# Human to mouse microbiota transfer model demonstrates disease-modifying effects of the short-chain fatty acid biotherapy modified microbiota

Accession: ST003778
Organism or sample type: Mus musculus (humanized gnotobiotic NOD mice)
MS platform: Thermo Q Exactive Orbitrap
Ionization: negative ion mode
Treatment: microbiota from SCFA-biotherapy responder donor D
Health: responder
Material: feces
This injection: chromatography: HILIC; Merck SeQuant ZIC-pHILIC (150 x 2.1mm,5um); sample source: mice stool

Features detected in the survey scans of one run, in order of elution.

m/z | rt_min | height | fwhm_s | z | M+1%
570.134 | 10.35 | 1.4e6 | 24 | 1 | 30
292.082 | 10.35 | 7.3e5 | 20 | - | -
281.066 | 10.35 | 6.2e5 | 29 | - | -
379.125 | 10.35 | 5.8e5 | 16 | - | -
379.151 | 10.35 | 3.8e5 | 7 | - | -
303.071 | 10.35 | 3.4e5 | 7 | - | -
202.087 | 10.36 | 1.8e6 | 8 | - | -
176.047 | 10.36 | 1.2e6 | 15 | - | -
153.039 | 10.36 | 8.3e5 | 15 | - | -
290.124 | 10.36 | 7.1e5 | 32 | - | -
213.007 | 10.36 | 5.4e5 | 13 | - | -
276.108 | 10.36 | 5.4e5 | 22 | - | -
87.008 | 10.36 | 5.2e5 | 8 | - | -
210.088 | 10.36 | 4.5e5 | 22 | - | -
508.166 | 10.36 | 4.0e5 | 24 | - | -
116.035 | 10.36 | 3.7e5 | 12 | - | -
140.035 | 10.36 | 3.4e5 | 6 | - | -
317.136 | 10.38 | 2.9e6 | 19 | 1 | 15
157.050 | 10.38 | 1.4e6 | 34 | - | -
307.085 | 10.38 | 1.3e6 | 16 | - | -
398.074 | 10.38 | 4.7e5 | 21 | - | -
293.087 | 10.38 | 4.6e5 | 47 | - | -
397.160 | 10.38 | 4.6e5 | 12 | - | -
161.052 | 10.38 | 3.7e5 | 14 | - | -
171.066 | 10.38 | 3.6e5 | 9 | - | -
239.067 | 10.39 | 2.0e6 | 15 | - | -
307.130 | 10.39 | 1.0e6 | 14 | - | -
450.171 | 10.39 | 5.3e5 | 20 | - | -
155.046 | 10.39 | 4.8e5 | 15 | - | -
189.077 | 10.39 | 4.0e5 | 26 | - | -
421.130 | 10.39 | 3.7e5 | 13 | - | -
201.040 | 10.41 | 2.3e6 | 25 | - | -
256.094 | 10.41 | 2.1e6 | 25 | - | -
195.066 | 10.41 | 1.1e6 | 19 | - | -
246.087 | 10.41 | 7.4e5 | 15 | - | -
231.124 | 10.41 | 6.3e5 | 15 | - | -
326.109 | 10.41 | 6.0e5 | 22 | - | -
564.142 | 10.41 | 5.8e5 | 23 | - | -
393.151 | 10.41 | 5.3e5 | 8 | - | -
344.147 | 10.41 | 4.3e5 | 20 | - | -
433.112 | 10.41 | 3.5e5 | 13 | - | -
214.072 | 10.42 | 2.8e6 | 23 | - | -
297.109 | 10.42 | 1.9e6 | 26 | - | -
271.082 | 10.42 | 1.5e6 | 33 | - | -
158.064 | 10.42 | 9.9e5 | 17 | - | -
341.182 | 10.42 | 6.5e5 | 15 | - | -
414.140 | 10.42 | 6.3e5 | 19 | - | -
532.180 | 10.42 | 5.3e5 | 22 | - | -
330.166 | 10.42 | 4.4e5 | 31 | - | -
248.097 | 10.42 | 4.4e5 | 33 | - | -
294.084 | 10.42 | 4.0e5 | 21 | - | -
253.131 | 10.42 | 3.7e5 | 11 | - | -
384.579 | 10.42 | 3.7e5 | 8 | - | -
181.037 | 10.44 | 2.7e6 | 17 | - | -
159.030 | 10.44 | 2.1e6 | 23 | - | -
162.049 | 10.44 | 1.0e6 | 33 | - | -
284.044 | 10.44 | 9.4e5 | 21 | - | -
417.150 | 10.44 | 8.4e5 | 19 | - | -
306.098 | 10.44 | 6.6e5 | 31 | - | -
431.082 | 10.44 | 4.9e5 | 13 | - | -
357.143 | 10.44 | 4.3e5 | 20 | - | -
333.130 | 10.44 | 4.3e5 | 11 | - | -
443.177 | 10.44 | 4.2e5 | 7 | - | -
500.194 | 10.44 | 3.9e5 | 13 | - | -
308.036 | 10.44 | 3.5e5 | 5 | - | -
199.097 | 10.45 | 9.1e5 | 26 | - | -
384.115 | 10.45 | 6.6e5 | 15 | - | -
399.151 | 10.45 | 6.5e5 | 23 | - | -
376.114 | 10.45 | 5.5e5 | 16 | - | -
265.093 | 10.45 | 5.3e5 | 25 | - | -
289.165 | 10.45 | 5.3e5 | 17 | - | -
151.061 | 10.45 | 4.7e5 | 16 | - | -
269.081 | 10.45 | 3.8e5 | 9 | - | -
164.549 | 10.47 | 3.2e6 | 20 | 2 | 16
143.035 | 10.47 | 2.8e6 | 26 | - | -
245.030 | 10.47 | 1.5e6 | 16 | - | -
396.189 | 10.47 | 1.4e6 | 17 | - | -
364.124 | 10.47 | 1.0e6 | 30 | - | -
159.535 | 10.47 | 9.4e5 | 14 | - | -
488.188 | 10.47 | 7.7e5 | 9 | - | -
87.008 | 10.47 | 6.2e5 | 8 | - | -
140.978 | 10.47 | 4.0e5 | 19 | - | -
258.076 | 10.47 | 3.7e5 | 10 | - | -
346.114 | 10.47 | 3.7e5 | 7 | - | -
320.077 | 10.48 | 2.2e6 | 15 | 1 | 24
316.151 | 10.48 | 7.5e5 | 22 | - | -
445.113 | 10.48 | 7.5e5 | 15 | - | -
260.113 | 10.48 | 7.3e5 | 69 | - | -
209.047 | 10.48 | 3.6e5 | 8 | - | -
351.085 | 10.48 | 3.4e5 | 11 | - | -
181.572 | 10.50 | 1.3e6 | 13 | 2 | 33
263.077 | 10.50 | 1.1e6 | 19 | - | -
277.038 | 10.50 | 9.5e5 | 15 | - | -
313.115 | 10.50 | 9.1e5 | 17 | - | -
321.109 | 10.50 | 6.0e5 | 15 | - | -
444.186 | 10.50 | 5.8e5 | 25 | - | -
490.155 | 10.50 | 5.7e5 | 18 | - | -
140.071 | 10.50 | 5.0e5 | 34 | - | -
130.092 | 10.50 | 3.8e5 | 7 | - | -
351.156 | 10.50 | 3.7e5 | 6 | - | -
187.037 | 10.50 | 3.7e5 | 8 | - | -
110.025 | 10.50 | 3.6e5 | 10 | - | -
287.103 | 10.51 | 9.4e5 | 14 | - | -
134.049 | 10.51 | 7.9e5 | 21 | - | -
327.094 | 10.51 | 7.1e5 | 18 | - | -
94.030 | 10.51 | 6.1e5 | 16 | - | -
202.113 | 10.51 | 5.6e5 | 17 | - | -
278.124 | 10.51 | 5.4e5 | 24 | - | -
218.111 | 10.51 | 5.4e5 | 21 | - | -
288.086 | 10.51 | 5.1e5 | 14 | - | -
108.050 | 10.51 | 4.8e5 | 13 | - | -
140.035 | 10.51 | 4.7e5 | 5 | - | -
277.129 | 10.51 | 4.6e5 | 15 | - | -
273.097 | 10.51 | 4.4e5 | 15 | - | -
263.023 | 10.51 | 3.9e5 | 6 | - | -
194.046 | 10.51 | 3.9e5 | 20 | - | -
314.155 | 10.53 | 9.8e5 | 14 | - | -
155.035 | 10.53 | 8.3e5 | 30 | - | -
202.147 | 10.53 | 4.9e5 | 11 | - | -
314.088 | 10.53 | 4.7e5 | 14 | - | -
213.041 | 10.53 | 4.6e5 | 36 | - | -
156.030 | 10.53 | 4.2e5 | 21 | - | -
126.056 | 10.53 | 4.1e5 | 9 | - | -
278.096 | 10.53 | 3.9e5 | 7 | - | -
283.094 | 10.54 | 2.4e6 | 18 | - | -
455.177 | 10.54 | 1.3e6 | 18 | 1 | 33
191.012 | 10.54 | 1.2e6 | 11 | - | -
142.051 | 10.54 | 1.1e6 | 29 | - | -
230.067 | 10.54 | 1.0e6 | 42 | - | -
225.057 | 10.54 | 9.0e5 | 24 | - | -
265.068 | 10.54 | 6.3e5 | 22 | - | -
108.045 | 10.54 | 5.3e5 | 38 | - | -
274.047 | 10.54 | 5.3e5 | 13 | - | -
141.056 | 10.54 | 4.3e5 | 23 | - | -
322.114 | 10.54 | 4.1e5 | 7 | - | -
202.087 | 10.56 | 2.9e6 | 15 | - | -
202.097 | 10.56 | 2.2e6 | 13 | - | -
306.119 | 10.56 | 6.9e5 | 26 | - | -
153.006 | 10.56 | 6.5e5 | 13 | - | -
286.105 | 10.56 | 3.5e5 | 6 | - | -
252.099 | 10.57 | 2.8e6 | 17 | - | -
114.019 | 10.57 | 1.7e6 | 15 | - | -
264.046 | 10.57 | 1.6e6 | 27 | - | -
342.131 | 10.57 | 1.3e6 | 36 | - | -
152.036 | 10.57 | 1.3e6 | 17 | - | -
428.086 | 10.57 | 7.4e5 | 19 | - | -
367.144 | 10.57 | 7.1e5 | 12 | - | -
184.033 | 10.57 | 5.9e5 | 15 | - | -
329.134 | 10.57 | 5.5e5 | 8 | - | -
186.041 | 10.57 | 5.2e5 | 16 | - | -
112.040 | 10.57 | 5.2e5 | 18 | - | -
516.231 | 10.57 | 4.7e5 | 6 | - | -
245.077 | 10.57 | 4.3e5 | 17 | - | -
251.022 | 10.57 | 4.0e5 | 17 | - | -
231.087 | 10.57 | 3.6e5 | 35 | - | -
184.061 | 10.59 | 3.3e6 | 22 | 1 | 13
427.132 | 10.59 | 2.4e6 | 12 | - | -
162.077 | 10.59 | 1.4e6 | 25 | - | -
201.051 | 10.59 | 1.4e6 | 18 | - | -
268.059 | 10.59 | 1.4e6 | 17 | - | -
308.080 | 10.59 | 9.2e5 | 14 | - | -
307.049 | 10.59 | 6.4e5 | 15 | - | -
284.125 | 10.59 | 6.3e5 | 22 | - | -
116.072 | 10.59 | 5.5e5 | 20 | - | -
308.036 | 10.59 | 4.1e5 | 6 | - | -
201.077 | 10.59 | 4.1e5 | 4 | - | -
204.051 | 10.60 | 2.9e6 | 17 | - | -
407.130 | 10.60 | 2.6e6 | 15 | 1 | 17
94.980 | 10.60 | 2.3e6 | 306 | - | -
255.098 | 10.60 | 1.0e6 | 19 | - | -
153.998 | 10.60 | 8.1e5 | 13 | - | -
117.019 | 10.60 | 7.2e5 | 32 | - | -
383.069 | 10.60 | 4.5e5 | 9 | - | -
441.102 | 10.60 | 3.9e5 | 17 | - | -
526.177 | 10.62 | 3.3e6 | 14 | 1 | 25
286.054 | 10.62 | 2.0e6 | 27 | - | -
777.265 | 10.62 | 1.9e6 | 21 | - | -
387.140 | 10.62 | 1.2e6 | 17 | - | -
311.124 | 10.62 | 1.0e6 | 26 | - | -
368.146 | 10.62 | 9.6e5 | 15 | - | -
180.044 | 10.62 | 8.8e5 | 12 | - | -
147.066 | 10.62 | 7.3e5 | 33 | - | -
191.020 | 10.62 | 6.8e5 | 17 | - | -
355.081 | 10.62 | 6.2e5 | 15 | - | -
180.052 | 10.62 | 5.0e5 | 12 | - | -
391.124 | 10.62 | 4.6e5 | 15 | - | -
378.131 | 10.62 | 4.4e5 | 13 | - | -
315.119 | 10.62 | 4.0e5 | 9 | - | -
257.102 | 10.62 | 3.9e5 | 6 | - | -
243.124 | 10.63 | 3.3e6 | 11 | - | -
370.060 | 10.63 | 1.3e6 | 13 | - | -
268.044 | 10.63 | 1.3e6 | 32 | - | -
121.058 | 10.63 | 1.2e6 | 11 | - | -
114.056 | 10.63 | 1.2e6 | 22 | - | -
331.013 | 10.63 | 8.2e5 | 18 | - | -
103.040 | 10.63 | 8.1e5 | 25 | - | -
307.103 | 10.63 | 6.4e5 | 19 | - | -
229.108 | 10.63 | 5.7e5 | 15 | - | -
548.158 | 10.63 | 5.5e5 | 12 | - | -
302.088 | 10.63 | 4.8e5 | 19 | - | -
